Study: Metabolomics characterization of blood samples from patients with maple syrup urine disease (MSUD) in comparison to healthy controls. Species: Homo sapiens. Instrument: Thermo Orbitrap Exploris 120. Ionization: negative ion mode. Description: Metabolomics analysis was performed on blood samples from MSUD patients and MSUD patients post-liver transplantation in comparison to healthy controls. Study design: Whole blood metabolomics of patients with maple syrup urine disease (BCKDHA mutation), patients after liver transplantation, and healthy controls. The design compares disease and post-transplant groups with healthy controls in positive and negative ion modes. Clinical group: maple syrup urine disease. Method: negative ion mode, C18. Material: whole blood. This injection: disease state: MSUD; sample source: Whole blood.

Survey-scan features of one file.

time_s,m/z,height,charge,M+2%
108,89.0244,4.8e5,-,-
108,161.0218,2.3e5,-,-
108,301.2021,1.3e5,-,-
108,317.9768,1.1e5,-,-
108,213.0226,1.1e5,-,-
108,99.0451,7.9e4,-,-
108,213.1132,1.1e5,-,-
108,317.1607,7.3e4,-,-
108,401.2182,6.8e4,-,-
108,202.9499,1.6e5,-,-
108,297.1344,1.1e5,-,-
108,160.9310,1.0e5,-,-
108,206.9408,9.4e4,-,-
108,213.0409,6.8e4,-,-
108,180.0666,5.3e4,-,-
109,369.1741,4.1e5,1,-
109,98.9392,3.4e5,-,-
109,205.9425,3.4e5,1,-
109,173.1183,1.6e5,-,-
109,258.0356,1.1e5,-,-
109,160.9317,1.1e5,-,-
109,182.9886,9.7e4,-,-
109,369.2283,8.6e4,-,-
109,249.1132,7.3e4,-,-
109,539.2500,7.2e4,-,-
109,393.2284,7.1e4,-,-
109,325.2021,6.2e4,-,-
109,329.1971,5.1e4,-,-
109,391.2126,7.0e4,-,-
109,601.3233,6.5e4,-,-
109,263.6282,6.5e4,-,-
109,202.0906,5.6e4,-,-
109,257.1759,3.5e5,1,-
109,169.0870,2.1e5,-,-
109,227.0383,1.3e5,-,-
109,231.0333,6.2e4,-,-
109,131.9473,6.0e4,-,-
109,199.1340,3.7e5,1,-
109,136.0404,1.9e5,-,-
109,165.0409,9.7e4,-,-
109,175.0206,9.4e4,-,-
110,329.2335,1.9e5,1,-
110,413.2004,1.4e5,-,-
110,287.2229,1.2e5,-,-
110,138.0197,9.2e4,-,-
110,383.2075,7.5e4,-,-
110,213.1496,1.6e5,-,-
110,223.1340,1.1e5,-,-
110,239.1289,7.8e4,-,-
110,185.1183,1.4e5,-,-
110,201.9516,9.9e4,-,-
110,236.0962,7.4e4,-,-
110,255.1602,6.1e4,-,-
110,194.9870,5.8e4,-,-
110,209.1547,4.6e4,-,-
111,80.9168,7.7e5,-,-
111,215.1653,2.6e5,-,-
111,165.0921,1.8e5,-,-
111,253.1445,1.4e5,-,-
111,143.9251,1.1e5,-,-
111,924.4748,1.0e5,2,-
111,280.6222,9.5e4,-,-
111,229.0540,4.9e4,-,-
111,461.0660,4.7e4,-,-
111,246.9052,2.1e5,-,-
111,255.6307,1.3e5,2,-
111,202.9478,1.1e5,-,-
111,232.8693,5.9e4,-,-
111,329.1145,5.5e4,-,-
111,512.2690,5.5e4,-,-
111,244.9081,1.9e5,-,-
111,491.1380,1.5e5,1,-
111,268.9830,1.2e5,-,-
111,312.9729,8.3e4,-,-
111,564.2580,7.8e4,1,-
111,223.0284,5.8e4,-,-
111,327.0544,5.2e4,-,-
111,220.9414,1.4e5,-,-
111,327.2178,1.4e5,-,-
111,343.2126,1.1e5,-,-
111,248.9023,8.0e4,-,-
111,222.9384,7.6e4,-,-
111,452.1362,6.4e4,-,-
111,206.9467,6.2e4,-,-
111,269.1759,5.2e4,-,-
112,120.0316,4.8e5,-,-
112,427.2162,1.2e5,-,-
112,230.9389,1.1e5,-,-
112,343.1299,9.2e4,-,-
112,467.0839,7.5e4,-,-
112,557.1631,6.8e4,-,-
112,419.2076,6.2e4,-,-
112,198.8644,3.2e5,-,-
112,187.1340,2.3e5,1,-
112,271.1088,1.6e5,-,-
112,140.9305,5.4e4,-,-
112,89.0244,4.5e5,-,-
112,271.1915,2.2e5,-,-
112,397.2055,2.2e5,1,-
112,493.1537,2.1e5,1,-
112,141.9286,2.1e5,-,-
112,333.2073,1.1e5,-,-
112,421.2234,1.0e5,-,-
112,209.1183,8.3e4,-,-
112,747.1674,5.8e4,-,-
112,188.0398,4.8e4,-,-
112,155.1078,4.7e4,-,-
112,98.9392,4.1e5,-,-
112,267.1238,1.6e5,-,-
112,229.9425,9.5e4,-,-
112,260.8607,8.3e4,-,-
112,219.9582,6.8e4,-,-
112,339.1449,5.9e4,-,-
112,144.9406,5.2e4,-,-
112,279.1602,4.7e4,-,-
113,239.0674,1.4e5,-,-
113,165.0557,1.2e5,-,-
113,270.2075,8.2e4,-,-
113,265.1446,7.8e4,-,-
113,270.8621,5.3e4,-,-
113,251.0959,8.3e4,-,-
113,349.2021,7.1e4,-,-
113,455.2474,6.3e4,-,-
113,395.2439,5.9e4,-,-
113,306.0452,5.5e4,-,-
113,362.9696,3.8e5,-,-
113,318.9799,3.4e5,-,-
113,262.0381,1.8e5,-,-
113,99.9258,1.8e5,-,-
113,263.0344,1.3e5,-,-
113,229.1810,7.6e4,-,-
113,287.1501,6.8e4,-,-
113,289.9455,4.7e4,-,-
114,234.0644,2.0e5,-,-
114,261.0417,1.3e5,-,-
114,469.1361,1.0e5,-,-
114,393.1012,5.7e4,-,-
114,224.1656,5.2e4,-,-
114,293.1759,6.2e5,1,-
114,128.9497,3.8e5,-,-
114,371.1897,1.3e5,-,-
114,143.1078,1.0e5,-,-
114,206.9409,9.2e4,-,-
114,283.1916,9.1e4,-,-
114,216.0384,6.4e4,-,-
114,236.1055,5.4e4,-,-
114,749.1834,5.2e4,-,-
114,464.3019,9.2e4,-,-
114,559.1787,5.7e4,-,-
114,514.2847,5.6e4,-,-
114,309.1708,5.2e4,-,-
114,161.9136,7.5e5,-,-
114,80.9168,7.5e5,-,-
114,167.1077,2.1e5,-,-
114,259.8644,6.8e4,-,-
114,260.0454,5.2e4,-,-
115,483.1518,5.0e5,1,10
115,164.0717,2.4e5,-,-
115,541.2050,1.3e5,1,-
115,242.0701,1.1e5,-,-
115,286.2025,8.4e4,-,-
115,394.9759,8.2e4,-,-
115,160.9317,6.5e4,-,-
115,149.0483,6.0e4,-,-
115,114.9363,5.6e4,-,-
115,351.2177,1.9e5,-,-
115,505.1340,5.3e4,-,-
115,446.1723,4.6e4,-,-
115,417.1556,1.7e5,1,-
115,307.1890,1.6e5,-,-
115,99.9258,1.5e5,-,-
115,680.0356,1.4e5,-,-
115,478.1985,1.3e5,-,-
115,247.0722,1.2e5,2,-
115,353.2333,1.2e5,-,-
115,249.1496,1.1e5,-,-
115,495.1518,8.9e4,-,-
115,267.1603,5.7e4,-,-
115,203.8574,4.6e4,-,-
115,412.9665,6.9e5,1,-
115,368.9766,4.5e5,-,-
115,239.1289,2.3e5,1,-
115,227.1653,2.1e5,-,-
115,540.9448,1.9e5,-,-
115,162.9138,1.3e5,-,-
115,217.8539,1.3e5,-,-
115,284.2232,1.2e5,-,-
115,477.1768,1.1e5,-,-
115,385.1325,9.8e4,-,-
115,496.9379,8.1e4,-,-
115,539.9487,7.7e4,-,-
115,369.0510,7.0e4,-,-
115,199.8511,6.4e4,-,-
115,404.1225,6.0e4,-,-
115,195.1391,6.0e4,-,-
115,402.1456,5.9e4,-,-
115,463.1611,5.5e4,-,-
115,134.0108,5.0e4,-,-
115,179.0714,5.0e4,-,-
115,401.1480,4.7e4,-,-
